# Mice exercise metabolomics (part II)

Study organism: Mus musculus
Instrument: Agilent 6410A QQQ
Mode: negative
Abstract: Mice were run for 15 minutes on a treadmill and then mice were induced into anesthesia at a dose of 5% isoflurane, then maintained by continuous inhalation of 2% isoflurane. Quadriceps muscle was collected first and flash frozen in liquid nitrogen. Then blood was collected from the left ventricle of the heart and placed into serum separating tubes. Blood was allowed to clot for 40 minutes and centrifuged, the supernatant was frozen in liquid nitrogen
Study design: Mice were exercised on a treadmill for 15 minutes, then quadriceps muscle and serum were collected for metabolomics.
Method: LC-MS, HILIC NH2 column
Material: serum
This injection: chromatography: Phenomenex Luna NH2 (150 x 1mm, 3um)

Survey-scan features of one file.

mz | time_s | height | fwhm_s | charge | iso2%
978.979 | 146 | 1.5e4 | 29 | - | -
966.999 | 146 | 9.8e3 | 15 | 1 | -
256.238 | 146 | 3.6e3 | 33 | - | -
447.227 | 146 | 2.8e3 | 10 | 1 | -
727.995 | 146 | 2.5e3 | 17 | 1 | -
431.219 | 146 | 2.4e3 | 5 | - | -
433.224 | 146 | 2.4e3 | 12 | - | -
463.228 | 146 | 2.4e3 | 13 | - | -
299.148 | 146 | 2.2e3 | 12 | - | -
121.031 | 146 | 2.1e3 | 46 | - | -
477.253 | 146 | 2.0e3 | 9 | - | -
315.155 | 146 | 1.9e3 | 12 | - | -
333.158 | 147 | 4.9e3 | 9 | - | -
982.993 | 147 | 4.0e3 | 19 | 1 | -
155.072 | 147 | 3.8e3 | 13 | - | -
241.109 | 147 | 3.6e3 | 12 | - | -
113.061 | 147 | 3.3e3 | 12 | - | -
389.189 | 147 | 3.1e3 | 10 | - | -
317.161 | 147 | 3.1e3 | 12 | - | -
375.191 | 147 | 2.7e3 | 5 | - | -
449.233 | 147 | 2.6e3 | 10 | - | -
451.229 | 147 | 2.5e3 | 9 | - | -
185.083 | 147 | 2.3e3 | 14 | - | -
271.118 | 147 | 2.3e3 | 9 | - | -
445.216 | 147 | 2.1e3 | 9 | - | -
461.242 | 147 | 2.1e3 | 11 | - | -
329.160 | 147 | 2.1e3 | 8 | - | -
273.133 | 147 | 2.0e3 | 14 | - | -
505.264 | 147 | 1.9e3 | 8 | - | -
293.178 | 147 | 1.9e3 | 18 | - | -
521.266 | 147 | 1.9e3 | 10 | - | -
487.379 | 148 | 9.4e3 | 7 | 1 | 11
407.197 | 148 | 4.7e3 | 7 | 1 | -
391.197 | 148 | 3.8e3 | 9 | - | -
347.172 | 148 | 3.4e3 | 14 | - | -
465.236 | 148 | 3.0e3 | 7 | - | -
421.212 | 148 | 2.9e3 | 10 | - | -
405.213 | 148 | 2.7e3 | 10 | - | -
483.241 | 148 | 2.5e3 | 4 | - | -
509.266 | 148 | 2.5e3 | 10 | - | -
403.205 | 148 | 2.4e3 | 12 | - | -
493.256 | 148 | 2.3e3 | 15 | - | -
477.240 | 148 | 2.2e3 | 6 | - | -
393.210 | 148 | 2.2e3 | 10 | - | -
525.269 | 148 | 2.0e3 | 8 | - | -
495.254 | 148 | 2.0e3 | 10 | - | -
225.161 | 148 | 1.9e3 | 25 | - | -
409.208 | 148 | 1.9e3 | 6 | - | -
523.275 | 148 | 1.9e3 | 10 | - | -
359.180 | 148 | 1.9e3 | 12 | - | -
539.275 | 149 | 2.2e3 | 6 | 1 | -
469.235 | 149 | 2.1e3 | 5 | - | -
453.233 | 149 | 2.0e3 | 5 | - | -
689.461 | 151 | 2.4e3 | 5 | 1 | -
744.952 | 152 | 2.4e3 | 6 | - | -
790.540 | 153 | 6.2e3 | 7 | 1 | 22
746.515 | 153 | 2.2e3 | 6 | - | -
694.959 | 154 | 2.9e3 | 8 | - | -
762.509 | 154 | 2.7e3 | 6 | 1 | -
154.952 | 155 | 1.0e4 | 432 | 1 | -
644.961 | 155 | 1.9e3 | 10 | - | -
256.241 | 157 | 2.5e3 | 38 | - | -
194.943 | 161 | 2.4e3 | 9 | - | -
136.942 | 162 | 2.8e3 | 6 | - | -
227.208 | 163 | 2.5e3 | 7 | - | -
194.941 | 166 | 2.8e3 | 95 | - | -
173.962 | 167 | 2.2e3 | 106 | - | -
174.960 | 168 | 2.0e3 | 65 | - | -
285.051 | 179 | 2.4e3 | 60 | - | -
136.941 | 181 | 3.3e3 | 393 | - | -
249.035 | 182 | 2.2e3 | 15 | - | -
421.230 | 187 | 2.5e4 | 8 | 1 | 10
176.987 | 188 | 2.7e3 | 68 | - | -
271.091 | 193 | 2.3e3 | 18 | - | -
208.075 | 194 | 4.5e3 | 77 | - | -
293.183 | 196 | 2.4e3 | 10 | 1 | -
271.092 | 202 | 2.4e3 | 36 | - | -
249.033 | 204 | 2.3e3 | 11 | - | -
265.153 | 205 | 3.4e3 | 13 | - | -
325.189 | 206 | 4.8e3 | 11 | 1 | -
249.038 | 209 | 2.2e3 | 11 | - | -
311.173 | 210 | 4.9e3 | 11 | 1 | -
193.059 | 212 | 4.8e3 | 72 | - | -
239.072 | 215 | 4.9e3 | 8 | 1 | -
337.316 | 216 | 5.0e3 | 14 | 1 | -
249.034 | 221 | 2.7e3 | 33 | - | -
248.977 | 223 | 7.8e3 | 91 | - | -
285.051 | 228 | 2.4e3 | 70 | - | -
283.269 | 231 | 7.4e4 | 14 | 1 | 3
379.256 | 231 | 2.6e3 | 13 | - | -
281.253 | 236 | 5.1e3 | 16 | 1 | -
176.990 | 240 | 2.7e3 | 13 | - | -
269.252 | 241 | 2.1e3 | 24 | 1 | -
232.928 | 246 | 2.7e3 | 212 | - | -
255.238 | 247 | 4.2e4 | 18 | 1 | -
351.224 | 247 | 1.9e3 | 20 | 1 | -
241.222 | 260 | 3.8e3 | 33 | - | -
281.253 | 264 | 2.0e3 | 47 | - | -
209.074 | 268 | 1.9e3 | 120 | - | -
227.206 | 269 | 4.3e3 | 41 | 1 | -
